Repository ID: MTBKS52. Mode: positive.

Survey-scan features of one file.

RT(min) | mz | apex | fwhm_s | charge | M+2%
15.14 | 207.021 | 1.3e1 | 7 | - | -
15.14 | 614.567 | 1.7e1 | 6 | - | -
15.14 | 136.026 | 1.2e1 | 5 | - | -
15.14 | 457.359 | 1.2e1 | 4 | - | -
15.15 | 496.490 | 3.7e1 | 5 | - | -
15.15 | 660.636 | 2.7e1 | 7 | - | -
15.15 | 313.907 | 2.2e1 | 10 | - | -
15.15 | 504.462 | 1.6e1 | 3 | - | -
15.15 | 456.464 | 1.2e1 | 3 | - | -
15.15 | 516.477 | 1.1e1 | 4 | - | -
15.15 | 302.905 | 1.1e1 | 6 | - | -
15.16 | 110.019 | 3.6e1 | 36 | - | -
15.16 | 572.521 | 2.4e1 | 5 | - | -
15.16 | 224.994 | 1.3e1 | 6 | - | -
15.16 | 131.531 | 9.1e0 | 5 | - | -
15.17 | 608.623 | 3.6e1 | 3 | - | -
15.17 | 114.016 | 2.6e1 | 37 | - | -
15.17 | 623.629 | 1.9e1 | 6 | - | -
15.17 | 530.485 | 1.8e1 | 9 | - | -
15.17 | 543.218 | 1.8e1 | 4 | - | -
15.17 | 101.963 | 1.4e1 | 6 | - | -
15.18 | 144.988 | 4.6e1 | 5 | - | -
15.18 | 574.536 | 2.8e1 | 3 | - | -
15.18 | 154.970 | 1.2e1 | 7 | - | -
15.19 | 117.962 | 3.2e1 | 12 | - | -
15.20 | 453.795 | 3.6e1 | 7 | - | -
15.20 | 241.890 | 2.5e1 | 3 | - | -
15.20 | 244.887 | 2.4e1 | 6 | - | -
15.20 | 540.198 | 2.0e1 | 3 | - | -
15.20 | 718.700 | 1.1e1 | 4 | - | -
15.20 | 730.568 | 9.1e0 | 4 | - | -
15.20 | 138.980 | 3.5e1 | 14 | - | -
15.20 | 561.514 | 2.6e1 | 5 | - | -
15.20 | 518.465 | 1.8e1 | 4 | - | -
15.20 | 530.470 | 1.6e1 | 7 | - | -
15.20 | 519.472 | 1.2e1 | 4 | - | -
15.21 | 101.509 | 5.5e1 | 38 | - | -
15.21 | 622.634 | 4.2e1 | 10 | - | -
15.21 | 507.268 | 3.4e1 | 7 | - | -
15.21 | 535.502 | 2.2e1 | 7 | - | -
15.21 | 507.486 | 2.0e1 | 4 | - | -
15.21 | 689.701 | 1.3e1 | 5 | - | -
15.21 | 502.443 | 1.2e1 | 7 | - | -
15.21 | 102.128 | 1.2e1 | 5 | - | -
15.21 | 490.464 | 8.1e0 | 3 | - | -
15.22 | 624.647 | 2.9e1 | 6 | - | -
15.22 | 100.961 | 2.8e1 | 16 | - | -
15.22 | 642.632 | 1.6e1 | 3 | - | -
15.22 | 452.412 | 1.5e1 | 6 | - | -
15.22 | 136.023 | 1.3e1 | 5 | - | -
15.23 | 580.584 | 5.2e1 | 23 | - | -
15.23 | 676.665 | 2.3e1 | 3 | - | -
15.23 | 494.815 | 2.3e1 | 6 | - | -
15.23 | 660.645 | 2.1e1 | 5 | - | -
15.23 | 156.992 | 1.9e1 | 11 | - | -
15.23 | 720.734 | 8.1e0 | 4 | - | -
15.24 | 596.606 | 4.2e1 | 7 | - | -
15.24 | 541.206 | 3.8e1 | 15 | - | -
15.24 | 526.534 | 3.7e1 | 5 | - | -
15.24 | 512.527 | 3.6e1 | 8 | - | -
15.24 | 662.658 | 2.8e1 | 9 | - | -
15.24 | 484.494 | 2.2e1 | 9 | - | -
15.24 | 583.609 | 2.0e1 | 2 | - | -
15.24 | 167.988 | 1.9e1 | 7 | - | -
15.24 | 224.999 | 1.2e1 | 3 | - | -
15.25 | 146.985 | 2.4e1 | 6 | - | -
15.25 | 601.553 | 1.7e1 | 6 | - | -
15.25 | 454.439 | 1.6e1 | 6 | - | -
15.25 | 102.132 | 1.2e1 | 5 | - | -
15.25 | 534.509 | 3.9e1 | 8 | - | -
15.25 | 551.543 | 3.0e1 | 4 | - | -
15.25 | 565.548 | 2.2e1 | 4 | - | -
15.25 | 689.684 | 1.5e1 | 3 | - | -
15.25 | 659.651 | 1.4e1 | 6 | - | -
15.25 | 185.993 | 1.3e1 | 3 | - | -
15.25 | 112.084 | 1.1e1 | 5 | - | -
15.25 | 111.122 | 9.2e0 | 5 | - | -
15.26 | 546.507 | 3.0e1 | 11 | - | -
15.26 | 338.343 | 2.7e1 | 9 | - | -
15.26 | 644.613 | 2.4e1 | 8 | - | -
15.26 | 595.611 | 2.2e1 | 9 | - | -
15.26 | 583.602 | 1.6e1 | 4 | - | -
15.26 | 124.963 | 1.3e1 | 4 | - | -
15.27 | 597.633 | 1.9e1 | 6 | - | -
15.27 | 101.965 | 1.8e1 | 3 | - | -
15.28 | 186.983 | 6.0e1 | 16 | - | -
15.28 | 165.992 | 4.8e1 | 15 | - | -
15.28 | 508.490 | 4.7e1 | 22 | - | -
15.28 | 568.579 | 4.7e1 | 6 | - | -
15.28 | 648.639 | 3.9e1 | 10 | - | -
15.28 | 579.577 | 2.8e1 | 5 | - | -
15.28 | 700.673 | 1.6e1 | 6 | - | -
15.28 | 625.658 | 1.6e1 | 10 | - | -
15.28 | 124.969 | 1.4e1 | 5 | - | -
15.29 | 582.593 | 3.7e1 | 7 | - | -
15.29 | 584.632 | 1.9e1 | 6 | - | -
15.29 | 558.516 | 1.7e1 | 4 | - | -
15.29 | 617.574 | 1.6e1 | 3 | - | -
15.29 | 686.655 | 1.5e1 | 4 | - | -
15.30 | 564.556 | 5.1e1 | 4 | - | -
15.30 | 576.556 | 5.0e1 | 17 | - | -
15.30 | 636.641 | 3.9e1 | 6 | - | -
15.30 | 652.669 | 3.0e1 | 7 | 1 | -
15.30 | 535.509 | 2.4e1 | 8 | - | -
15.30 | 497.491 | 2.3e1 | 5 | - | -
15.30 | 927.241 | 1.8e1 | 6 | - | -
15.30 | 540.199 | 1.3e1 | 5 | - | -
15.30 | 399.313 | 1.1e1 | 6 | - | -
15.31 | 256.915 | 3.2e1 | 4 | - | -
15.31 | 658.635 | 3.0e1 | 7 | - | -
15.31 | 581.585 | 2.5e1 | 6 | - | -
15.31 | 587.536 | 1.6e1 | 4 | - | -
15.31 | 500.527 | 1.5e1 | 7 | - | -
15.31 | 223.990 | 4.9e1 | 16 | - | -
15.31 | 245.886 | 4.8e1 | 11 | - | -
15.31 | 593.290 | 3.0e1 | 4 | - | -
15.31 | 424.375 | 2.0e1 | 4 | - | -
15.31 | 584.503 | 2.0e1 | 4 | - | -
15.32 | 606.597 | 4.8e1 | 7 | - | -
15.32 | 522.502 | 4.8e1 | 5 | - | -
15.32 | 576.550 | 4.3e1 | 5 | - | -
15.32 | 574.535 | 3.6e1 | 8 | - | -
15.32 | 605.598 | 1.9e1 | 5 | - | -
15.32 | 542.588 | 1.8e1 | 4 | - | -
15.32 | 313.909 | 1.6e1 | 5 | - | -
15.33 | 245.881 | 4.2e1 | 6 | - | -
15.33 | 167.990 | 2.1e1 | 5 | - | -
15.33 | 702.691 | 1.8e1 | 4 | - | -
15.33 | 102.128 | 1.5e1 | 5 | - | -
15.34 | 636.650 | 4.4e1 | 4 | - | -
15.34 | 646.620 | 3.8e1 | 4 | - | -
15.34 | 632.624 | 3.6e1 | 9 | - | -
15.34 | 614.574 | 3.4e1 | 8 | - | -
15.34 | 602.566 | 3.1e1 | 11 | - | -
15.34 | 674.661 | 2.9e1 | 4 | - | -
15.34 | 183.964 | 1.6e1 | 6 | - | -
15.34 | 113.522 | 1.5e1 | 9 | - | -
15.34 | 302.906 | 1.1e1 | 4 | - | -
15.35 | 313.274 | 5.2e1 | 6 | - | -
15.35 | 589.552 | 2.8e1 | 9 | - | -
15.35 | 633.621 | 2.6e1 | 5 | - | -
15.35 | 652.690 | 2.2e1 | 3 | - | -
15.35 | 716.702 | 2.0e1 | 5 | - | -
15.35 | 527.546 | 1.9e1 | 9 | - | -
15.35 | 594.292 | 1.7e1 | 4 | - | -
15.35 | 519.476 | 1.6e1 | 5 | - | -
15.35 | 179.002 | 1.2e1 | 3 | - | -
15.36 | 622.624 | 5.1e1 | 5 | - | -
15.36 | 520.489 | 3.2e1 | 5 | - | -
15.36 | 539.192 | 3.0e1 | 6 | - | -
15.36 | 482.469 | 2.6e1 | 3 | - | -
15.36 | 613.547 | 1.7e1 | 4 | - | -
15.36 | 336.318 | 1.6e1 | 4 | - | -
15.36 | 507.274 | 5.1e1 | 4 | - | -
15.36 | 142.993 | 4.4e1 | 24 | - | -
15.36 | 650.666 | 3.6e1 | 4 | - | -
15.36 | 587.553 | 1.6e1 | 5 | - | -
15.36 | 639.145 | 1.5e1 | 4 | - | -
15.36 | 705.714 | 1.2e1 | 5 | - | -
15.37 | 145.958 | 4.7e1 | 12 | - | -
15.37 | 568.570 | 3.7e1 | 4 | - | -
15.37 | 541.202 | 3.0e1 | 4 | - | -
15.37 | 579.567 | 2.9e1 | 7 | - | -
15.37 | 666.687 | 1.9e1 | 7 | - | -
15.37 | 516.466 | 1.3e1 | 6 | - | -
15.37 | 427.295 | 1.2e1 | 4 | - | -
15.38 | 512.528 | 3.5e1 | 11 | - | -
15.38 | 616.582 | 3.3e1 | 5 | - | -
15.38 | 670.626 | 2.9e1 | 6 | - | -
15.38 | 484.486 | 2.5e1 | 5 | - | -
15.38 | 631.604 | 2.4e1 | 5 | - | -
15.38 | 575.539 | 2.2e1 | 6 | - | -
15.39 | 522.508 | 5.8e1 | 33 | - | -
15.39 | 588.552 | 3.9e1 | 12 | - | -
15.39 | 117.964 | 2.6e1 | 12 | - | -
15.39 | 508.287 | 2.0e1 | 4 | - | -
15.39 | 704.713 | 1.8e1 | 4 | - | -
15.39 | 559.501 | 1.4e1 | 4 | - | -
15.40 | 536.527 | 5.8e1 | 6 | - | -
15.40 | 634.625 | 5.1e1 | 12 | - | -
15.40 | 676.677 | 3.0e1 | 5 | - | -
15.40 | 453.789 | 2.8e1 | 4 | - | -
15.40 | 647.653 | 2.6e1 | 4 | - | -
15.40 | 137.967 | 1.7e1 | 8 | - | -
15.40 | 570.605 | 1.7e1 | 5 | - | -
15.41 | 660.641 | 4.3e1 | 13 | - | -
15.41 | 546.510 | 3.4e1 | 6 | - | -
15.41 | 642.600 | 3.1e1 | 4 | - | -
15.41 | 565.551 | 3.1e1 | 4 | - | -
15.41 | 589.566 | 2.8e1 | 3 | - | -
15.41 | 617.599 | 2.6e1 | 9 | - | -
15.41 | 445.323 | 1.9e1 | 5 | - | -
15.41 | 470.479 | 1.8e1 | 5 | - | -
15.42 | 526.531 | 5.5e1 | 4 | - | -
15.42 | 592.582 | 5.3e1 | 5 | - | -
15.42 | 578.574 | 5.1e1 | 3 | - | -
15.42 | 619.603 | 3.7e1 | 5 | - | -
15.42 | 662.657 | 3.2e1 | 5 | - | -
15.42 | 577.560 | 3.0e1 | 4 | - | -
15.42 | 492.451 | 2.4e1 | 15 | - | -
